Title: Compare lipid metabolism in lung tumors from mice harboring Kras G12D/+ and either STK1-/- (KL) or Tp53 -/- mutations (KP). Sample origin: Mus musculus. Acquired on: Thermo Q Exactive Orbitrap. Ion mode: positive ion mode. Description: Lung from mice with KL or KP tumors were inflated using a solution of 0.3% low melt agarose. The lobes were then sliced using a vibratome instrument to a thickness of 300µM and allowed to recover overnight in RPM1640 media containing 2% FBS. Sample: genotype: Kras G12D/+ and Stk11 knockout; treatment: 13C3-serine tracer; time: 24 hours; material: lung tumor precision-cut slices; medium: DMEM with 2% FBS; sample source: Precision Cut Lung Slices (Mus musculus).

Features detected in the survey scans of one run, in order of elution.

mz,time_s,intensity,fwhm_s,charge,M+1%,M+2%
853.858,886,1.1e6,16,-,-,-
848.841,886,1.1e6,17,-,-,-
836.801,887,3.5e6,19,-,-,-
834.794,887,3.3e6,19,-,-,-
860.770,887,2.8e6,17,1,53,24
886.822,887,2.2e6,39,1,71,21
1499.410,887,2.0e6,16,-,-,-
845.831,887,1.5e6,18,1,74,-
864.784,887,1.4e6,17,1,40,-
1006.879,887,1.2e6,49,-,-,-
855.864,887,5.5e5,13,-,-,-
965.911,887,4.8e5,28,-,-,-
837.804,887,5.2e6,19,-,-,-
839.811,887,3.8e6,18,1,54,-
1501.409,887,1.9e6,17,1,79,42
754.598,887,1.4e6,6,1,50,-
1004.863,887,1.2e6,30,1,85,-
850.848,887,1.0e6,16,-,-,-
949.885,887,7.0e5,19,-,-,-
885.814,887,6.8e5,16,-,-,-
658.585,887,6.8e5,6,-,-,-
883.808,887,6.7e5,13,-,-,-
648.592,888,3.7e6,6,1,41,10
832.787,888,2.4e6,19,-,-,-
847.838,888,1.8e6,19,-,-,-
549.488,888,7.7e5,20,1,43,-
879.794,888,5.8e5,14,1,59,73
947.879,888,2.7e6,24,-,-,-
851.851,888,1.5e6,16,-,-,-
657.581,889,1.4e6,8,-,-,-
855.776,889,5.2e5,19,1,86,-
835.797,889,4.8e6,19,-,-,-
833.791,889,3.8e6,19,-,-,-
1500.410,889,2.3e6,16,-,-,-
821.663,889,2.1e6,10,1,61,17
936.838,889,1.6e6,25,1,65,-
653.548,889,5.7e5,7,-,-,-
523.472,889,4.9e5,17,-,-,-
854.862,889,4.9e5,17,-,-,-
678.666,890,3.1e6,6,1,38,-
890.724,890,3.0e6,12,1,65,-
676.660,890,2.8e6,6,-,-,-
677.663,890,2.2e6,6,-,-,-
841.818,890,2.0e6,18,1,50,-
720.686,890,1.7e6,6,1,51,18
1498.410,890,1.6e6,15,-,-,-
945.694,890,1.1e6,10,1,64,32
960.894,890,7.9e5,31,-,-,-
962.895,890,4.8e5,27,-,-,-
552.497,890,8.0e5,16,-,-,-
1022.817,890,7.3e5,19,-,-,-
685.537,891,6.9e5,6,1,46,-
837.636,891,5.3e5,12,-,-,-
663.648,891,8.3e5,7,-,-,-
841.732,891,5.2e5,6,-,-,-
948.882,892,1.8e6,26,-,-,-
828.684,892,5.1e5,10,-,-,-
980.277,892,2.3e6,6,1,96,70
928.774,892,1.7e6,18,-,-,-
624.592,892,1.1e6,8,1,30,-
840.728,893,8.5e5,7,-,-,-
1001.827,893,9.3e5,18,-,-,-
938.794,893,6.8e5,21,-,-,-
927.802,894,2.9e6,23,-,-,-
518.493,894,5.3e5,7,-,-,-
858.694,894,5.0e5,14,1,67,-
994.770,895,5.9e5,19,-,-,-
730.597,896,4.1e6,6,1,46,11
902.728,896,3.4e6,19,-,-,-
906.802,896,2.9e6,15,-,-,-
927.873,896,8.6e5,14,-,-,-
860.676,896,6.0e5,6,1,79,-
623.503,896,5.9e5,14,-,-,-
693.622,896,5.0e5,9,-,-,-
917.699,898,1.5e6,18,-,-,-
692.618,898,9.0e5,9,-,-,-
690.675,898,8.3e5,7,1,49,-
918.781,898,4.7e5,14,-,-,-
638.644,898,4.6e6,6,1,55,-
912.822,898,3.9e6,15,-,-,-
905.799,898,3.8e6,14,-,-,-
810.791,898,3.4e6,24,1,56,-
674.608,898,2.0e6,6,1,47,-
923.859,898,1.6e6,13,1,53,83
921.853,898,1.5e6,14,-,-,-
919.847,898,1.3e6,15,1,70,-
941.801,898,1.3e6,16,1,62,-
872.682,898,1.2e6,18,-,-,-
554.513,898,9.6e5,23,-,-,-
766.634,898,7.2e5,7,1,52,-
813.698,898,7.0e5,5,-,-,-
813.800,898,4.9e5,14,-,-,-
904.795,899,2.4e6,17,-,-,-
640.651,899,2.1e6,6,1,44,-
712.681,899,1.4e6,7,1,55,-
945.757,899,1.1e6,12,-,-,-
573.487,899,7.0e5,7,-,-,-
953.758,899,4.9e5,20,-,-,-
919.701,899,4.8e5,7,-,-,-
1440.991,899,9.7e5,6,1,99,-
668.654,899,5.5e5,6,1,59,-
901.726,900,4.9e6,20,-,-,-
907.806,900,4.5e6,16,1,81,-
929.792,900,1.5e6,12,1,59,23
1423.963,900,7.4e5,7,1,77,-
830.699,900,7.3e5,12,1,65,-
916.774,900,5.4e5,16,-,-,-
908.747,900,5.0e5,16,-,-,-
958.881,900,5.0e5,28,1,96,-
910.816,900,4.4e6,15,-,-,-
915.833,900,2.5e6,15,1,54,39
822.718,900,1.1e6,8,-,-,-
833.737,900,5.1e5,8,-,-,-
943.808,900,5.1e5,13,-,-,-
871.678,901,1.8e6,18,-,-,-
918.844,901,9.9e5,18,-,-,-
812.797,901,5.9e5,22,-,-,-
922.856,901,9.8e5,14,-,-,-
928.741,901,8.9e5,16,1,60,-
742.597,901,5.8e5,7,-,-,-
887.653,901,5.6e5,21,-,-,-
519.441,901,4.7e5,10,-,-,-
544.508,902,2.0e6,5,1,40,-
682.670,902,1.5e6,6,1,42,-
547.472,902,9.4e5,9,1,48,65
814.640,902,7.4e5,10,-,-,-
834.729,902,6.8e5,9,-,-,-
823.721,902,6.4e5,10,1,37,-
732.686,902,4.9e5,6,-,-,-
706.597,902,2.1e6,7,1,53,22
755.695,903,1.0e6,13,-,-,-
969.762,903,1.0e6,40,-,-,-
1016.769,903,5.0e5,8,1,62,-
813.636,904,1.6e6,11,-,-,-
1448.304,905,1.4e6,7,1,76,-
865.713,905,7.6e5,10,-,-,-
1532.391,905,6.9e5,5,-,-,-
1551.363,905,6.1e5,7,-,-,-
664.660,905,5.8e5,7,-,-,-
754.691,905,1.8e6,13,-,-,-
614.623,906,2.3e6,7,1,56,-
688.600,906,1.7e6,7,1,51,27
710.695,906,1.1e6,7,1,65,-
770.650,906,7.0e5,7,1,60,-
1553.371,906,5.7e5,6,-,-,-
1554.374,906,9.6e5,8,1,119,-
1447.300,907,1.4e6,6,-,-,-
1533.394,907,6.0e5,6,1,119,49
1300.282,907,5.2e6,5,1,107,79
654.657,907,3.2e6,7,1,17,-
709.692,907,2.4e6,7,-,-,-
845.736,907,2.3e6,18,1,25,-
608.634,907,2.0e6,7,-,-,-
616.630,907,6.3e5,7,-,-,-
1480.358,907,4.8e5,7,1,82,67
1552.366,907,4.8e5,7,-,-,-
971.709,909,1.1e6,29,1,73,-
742.634,909,6.9e5,8,-,-,-
609.637,909,9.1e5,7,-,-,-
756.613,910,5.3e5,8,1,54,-
1350.372,910,1.9e6,10,-,-,-
659.652,911,2.3e6,6,1,51,-
1354.370,911,1.3e6,10,1,63,31
561.485,911,1.0e6,6,-,-,-
873.694,911,7.6e5,13,-,-,-
1351.373,912,2.3e6,10,1,103,79
716.634,912,1.1e6,18,1,54,-
658.649,912,4.6e6,6,-,-,-
698.642,912,8.6e5,6,-,-,-
583.566,913,3.0e6,6,1,38,6
565.555,913,2.4e6,6,1,41,-
1468.010,913,1.3e6,7,1,49,-
852.645,913,9.2e5,7,-,-,-
549.464,913,2.5e6,6,1,39,8
1449.980,913,1.1e6,7,1,98,-
556.509,913,8.7e5,6,1,34,-
603.534,913,5.9e5,40,-,-,-
871.745,913,5.7e5,23,-,-,-
527.482,913,5.7e5,6,1,48,-
846.694,914,4.7e6,12,1,50,15
798.712,914,2.1e6,21,1,54,18
719.637,914,9.2e5,14,-,-,-
934.785,914,9.0e5,15,1,60,-
620.634,914,6.6e5,6,1,48,-
699.649,914,5.8e5,22,-,-,-
598.577,914,5.6e5,5,1,40,-
599.503,915,1.6e6,8,1,45,-
1467.007,915,1.4e6,8,-,-,-
1471.962,915,8.5e5,6,1,72,43
1040.770,915,1.7e6,10,1,69,33
659.597,916,2.1e6,6,1,47,-
674.608,916,1.3e6,6,-,-,-
676.624,916,9.6e5,7,-,-,-
920.311,917,9.0e5,6,1,79,65
612.592,917,4.8e5,65,-,-,-
905.779,917,6.1e5,13,1,48,-
694.598,918,5.7e5,9,1,48,-
872.733,918,5.6e5,7,-,-,-
532.509,918,5.0e5,8,-,-,-
718.634,918,1.8e6,15,-,-,-
